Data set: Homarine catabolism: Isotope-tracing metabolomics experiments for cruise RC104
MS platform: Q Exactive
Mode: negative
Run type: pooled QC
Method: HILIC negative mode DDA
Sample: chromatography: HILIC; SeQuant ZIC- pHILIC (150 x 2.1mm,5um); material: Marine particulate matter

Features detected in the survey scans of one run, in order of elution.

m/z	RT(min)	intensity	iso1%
96.9684	4.94	7.3e4	-
243.8988	4.94	5.0e4	-
167.0566	4.94	4.6e4	-
215.0820	4.94	3.1e4	-
84.9498	4.96	9.7e4	-
248.8930	4.96	3.2e4	-
124.0003	4.96	2.8e4	-
61.0024	4.96	2.8e4	-
212.0180	4.98	6.5e4	-
130.0398	4.98	5.3e4	-
121.0282	4.98	4.4e4	-
150.0661	4.98	4.1e4	-
163.0615	4.98	4.0e4	-
61.9780	4.98	3.8e4	-
157.0509	4.98	3.3e4	-
157.0107	4.98	2.0e4	-
231.9428	5.00	3.3e4	-
125.8989	5.00	2.5e4	-
101.9795	5.02	3.7e4	-
316.9207	5.02	3.3e4	-
61.0256	5.02	3.1e4	-
215.8371	5.02	1.8e4	-
197.0421	5.07	5.8e4	-
211.9114	5.07	5.5e4	-
61.9612	5.07	3.2e4	-
139.9743	5.07	2.4e4	-
212.0182	5.09	5.0e4	-
96.9835	5.09	3.2e4	-
252.9298	5.09	2.8e4	-
62.0126	5.09	2.6e4	-
82.0478	5.09	2.2e4	-
135.0493	5.12	4.7e4	-
160.9483	5.12	1.8e4	-
136.0463	5.12	1.4e4	-
337.9074	5.12	1.3e4	-
117.0544	5.14	1.8e4	-
95.9844	5.14	1.4e4	-
157.0859	5.14	1.4e4	-
210.0588	5.16	8.7e4	-
61.0168	5.16	7.7e4	-
96.9341	5.16	2.2e4	-
212.1226	5.16	2.2e4	-
61.0081	5.16	1.8e4	-
297.1528	5.16	1.3e4	-
213.0113	5.16	1.3e4	-
71.0125	5.20	8.7e4	-
135.0430	5.20	3.8e4	-
206.1622	5.20	2.8e4	-
292.9225	5.20	2.0e4	-
337.3301	5.20	1.6e4	-
148.9690	5.20	1.4e4	-
273.9166	5.22	2.2e4	-
145.0507	5.24	3.8e4	-
157.0510	5.24	3.0e4	-
143.0702	5.24	2.0e4	-
180.9571	5.24	1.5e4	-
169.9278	5.24	1.4e4	-
215.9929	5.31	1.9e4	-
145.0508	5.33	6.5e4	-
138.0661	5.33	3.3e4	-
186.0775	5.33	2.2e4	-
111.0187	5.33	1.5e4	-
207.9443	5.35	3.0e4	-
212.2380	5.35	2.7e4	-
167.9515	5.35	2.1e4	-
61.0255	5.35	2.0e4	-
186.9576	5.38	1.9e4	-
125.8989	5.40	2.5e4	-
211.0625	5.40	1.5e4	-
94.9124	5.40	1.2e4	-
294.1788	5.40	1.2e4	-
61.0034	5.42	1.7e4	-
207.0657	5.44	5.6e4	-
61.1154	5.44	2.1e4	-
212.1235	5.44	1.5e4	-
157.0859	5.44	1.3e4	-
156.9420	5.44	1.2e4	-
160.9532	5.47	1.6e4	-
297.1525	5.47	1.4e4	-
173.0449	5.47	1.2e4	-
132.0555	5.49	9.1e4	-
65.0132	5.49	8.9e4	-
136.0505	5.49	7.0e4	-
111.0550	5.49	6.6e4	-
134.0347	5.49	5.8e4	-
99.0186	5.49	5.7e4	-
110.0346	5.49	5.4e4	-
124.0504	5.49	4.6e4	-
97.0393	5.49	4.3e4	-
163.0612	5.49	4.0e4	-
133.0501	5.49	3.6e4	-
114.0184	5.49	2.9e4	-
140.9644	5.49	2.4e4	-
96.0077	5.49	2.1e4	-
100.0390	5.49	2.1e4	-
74.0234	5.49	1.8e4	-
112.0503	5.49	1.2e4	-
211.2791	5.54	4.9e4	-
236.1243	5.54	1.7e4	-
265.1571	5.54	1.6e4	-
211.8820	5.54	1.4e4	-
241.2168	5.55	1.3e4	-
211.7863	5.55	1.3e4	-
138.9403	5.62	1.5e4	-
61.0164	5.64	5.3e4	-
159.0661	5.67	1.3e4	-
180.9571	5.69	1.3e4	-
88.0390	5.72	3.4e4	-
212.0263	5.72	1.9e4	-
105.9881	5.72	1.6e4	-
61.0166	5.74	5.3e4	-
355.1869	5.74	1.8e4	-
82.0397	5.76	9.6e4	-
145.0508	5.76	8.2e4	-
105.0444	5.76	6.7e4	-
92.0241	5.76	6.5e4	-
120.0554	5.76	5.9e4	-
65.0132	5.76	5.6e4	-
133.0506	5.76	5.0e4	-
110.0347	5.76	5.0e4	-
136.0504	5.76	4.7e4	-
123.0551	5.76	4.7e4	-
131.0349	5.76	3.8e4	-
118.0398	5.76	3.7e4	-
148.0505	5.76	3.2e4	-
147.0665	5.76	3.2e4	-
212.1322	5.76	3.1e4	-
138.0661	5.76	3.0e4	-
122.0347	5.76	3.0e4	-
95.0237	5.76	2.9e4	-
186.0775	5.76	2.7e4	-
96.0553	5.76	2.6e4	-
171.0667	5.76	2.5e4	-
108.0554	5.76	2.5e4	-
159.0664	5.76	2.0e4	-
93.0081	5.76	2.0e4	-
146.0712	5.76	2.0e4	-
162.0663	5.76	1.6e4	-
212.8760	5.76	1.6e4	-
144.0555	5.76	1.5e4	-
68.0128	5.78	3.0e4	-
152.0375	5.78	2.9e4	-
65.9972	5.78	2.2e4	-
134.0712	5.78	1.9e4	-
137.0345	5.78	1.7e4	-
133.9435	5.80	1.2e4	-
61.0164	5.85	4.7e4	-
61.9901	5.85	1.6e4	-
160.9532	5.85	1.5e4	-
61.0033	5.85	1.4e4	-
294.9031	5.85	1.2e4	-
96.9684	5.87	5.2e4	-
211.2790	5.87	4.9e4	-
133.0507	5.87	2.4e4	-
131.0350	5.89	2.2e4	-
61.9839	5.89	2.0e4	-
94.9734	5.89	1.4e4	-
134.9720	5.94	1.6e4	-
211.9115	5.96	4.0e4	-
215.9929	5.96	1.6e4	-
179.9574	5.96	1.4e4	-
248.9728	5.98	2.5e4	-
96.9684	6.00	4.1e4	-
61.0169	6.02	8.2e4	-
133.0506	6.02	1.8e4	-
474.2851	6.02	1.2e4	-
128.0340	6.04	1.2e4	-
99.0663	6.04	1.2e4	-
281.2482	6.07	2.1e4	-
94.9734	6.07	1.8e4	-
78.9655	6.07	1.5e4	-
141.0001	6.09	6.5e4	-
61.0360	6.09	3.8e4	-
114.0183	6.09	2.4e4	-
79.9560	6.09	2.1e4	-
157.0509	6.09	2.1e4	-
65.9972	6.09	2.0e4	-
134.0711	6.09	1.9e4	-
216.0248	6.09	1.9e4	-
158.9553	6.09	1.5e4	-
142.0530	6.09	1.4e4	-
186.0777	6.09	1.2e4	-
143.0564	6.10	3.9e4	-
143.0627	6.10	2.0e4	-
159.0286	6.13	3.0e4	-
171.1016	6.13	1.7e4	-
94.9852	6.13	1.6e4	-
61.0038	6.13	1.4e4	-
157.0106	6.13	1.3e4	-
92.0492	6.15	3.7e4	-
92.0240	6.16	5.9e4	-
108.0190	6.16	2.4e4	-
93.0164	6.16	2.1e4	-
159.0664	6.16	1.9e4	-
96.0077	6.16	1.8e4	-
177.0772	6.16	1.5e4	-
123.0187	6.16	1.3e4	-
94.0285	6.16	1.2e4	-
95.9829	6.16	1.2e4	-
172.0064	6.19	7.1e4	-
